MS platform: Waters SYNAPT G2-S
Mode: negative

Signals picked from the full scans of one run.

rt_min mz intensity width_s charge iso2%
0.69 154.061 8.5e2 5 - -
0.69 304.032 8.3e2 4 - -
0.69 187.108 8.1e2 6 - -
0.69 267.071 8.0e2 7 - -
0.69 132.030 7.4e2 5 - -
0.69 554.135 6.6e2 4 - -
0.69 141.019 6.3e2 9 - -
0.69 190.035 5.4e2 6 - -
0.69 156.029 5.1e2 4 - -
0.69 113.034 4.4e2 6 - -
0.71 111.019 3.0e3 4 - -
0.71 240.017 1.2e3 4 - -
0.71 171.005 1.1e3 8 - -
0.71 119.034 1.0e3 8 - -
0.71 203.018 9.6e2 8 - -
0.71 242.077 8.3e2 7 - -
0.71 253.049 7.6e2 5 - -
0.72 146.045 2.7e3 5 - -
0.72 322.044 1.2e3 5 - -
0.72 116.034 1.1e3 5 - -
0.72 106.980 1.0e3 7 - -
0.72 152.995 6.3e2 9 - -
0.72 102.055 4.5e2 4 - -
0.72 333.054 4.0e2 6 - -
0.72 280.011 2.7e2 5 - -
0.74 159.029 3.6e3 8 - -
0.74 158.045 3.3e3 5 - -
0.74 252.054 1.2e3 5 - -
0.74 114.055 9.3e2 9 - -
0.77 188.056 2.9e3 4 - -
0.77 235.039 1.2e3 9 - -
0.77 208.028 1.1e3 13 - -
0.77 165.019 8.7e2 4 - -
0.77 144.066 8.2e2 4 - -
0.77 157.013 7.9e2 6 - -
0.77 389.106 7.7e2 4 - -
0.77 226.018 4.3e2 6 - -
0.77 234.991 3.8e2 7 - -
0.79 442.983 3.1e3 9 - -
0.79 540.951 1.3e3 5 - -
0.79 1087.290 9.8e2 3 - -
0.79 152.985 9.5e2 4 - -
0.79 492.960 9.4e2 5 - -
0.79 191.433 7.6e2 8 - -
0.79 191.357 7.1e2 4 - -
0.79 191.338 6.6e2 6 - -
0.79 524.976 3.4e2 8 - -
0.79 387.015 3.0e2 4 - -
0.79 428.013 2.7e2 4 - -
0.80 1181.344 2.1e3 4 1 -
0.80 635.010 1.7e3 5 1 -
0.80 111.246 9.0e2 4 - -
0.80 174.039 8.2e2 7 - -
0.80 473.913 6.8e2 4 - -
0.80 191.382 6.6e2 8 - -
0.80 391.967 6.5e2 4 - -
0.80 111.258 6.1e2 5 - -
0.80 111.219 5.0e2 4 - -
0.80 457.939 4.4e2 5 - -
0.82 191.427 1.1e3 5 - -
0.82 111.250 8.4e2 9 - -
0.82 613.017 7.5e2 7 - -
0.82 111.214 7.5e2 4 - -
0.82 191.377 7.3e2 3 - -
0.82 191.367 6.4e2 11 - -
0.82 191.349 5.9e2 9 - -
0.82 191.309 5.4e2 6 - -
0.82 191.418 5.4e2 7 - -
0.82 619.035 4.7e2 5 - -
0.82 301.973 4.7e2 8 - -
0.82 341.897 3.9e2 11 - -
0.82 857.237 2.8e2 11 - -
0.82 433.964 2.6e2 6 - -
0.84 310.968 2.3e3 6 - -
0.84 458.958 1.6e3 8 - -
0.84 427.009 1.2e3 11 - -
0.84 103.039 1.1e3 6 - -
0.84 326.942 1.0e3 8 - -
0.84 443.988 3.8e2 5 - -
0.84 111.159 3.1e2 5 - -
0.84 111.210 2.1e2 15 - -
0.85 435.087 1.3e3 5 - -
0.85 290.088 1.0e3 5 - -
0.85 271.056 8.8e2 10 - -
0.85 251.076 8.5e2 9 - -
0.85 194.926 5.3e2 13 - -
0.85 232.883 4.1e2 17 - -
0.87 257.113 3.4e3 4 - -
0.87 273.027 2.8e3 4 - -
0.87 145.013 1.1e3 8 - -
0.87 313.113 7.1e2 7 - -
0.87 163.061 3.1e2 6 - -
0.87 191.412 3.0e2 6 - -
0.89 327.071 3.7e3 4 - -
0.89 199.024 2.6e3 6 - -
0.89 155.034 2.5e3 6 - -
0.89 362.050 1.9e3 3 - -
0.89 124.040 1.8e3 7 - -
0.89 369.102 1.8e3 4 - -
0.89 428.043 1.3e3 7 - -
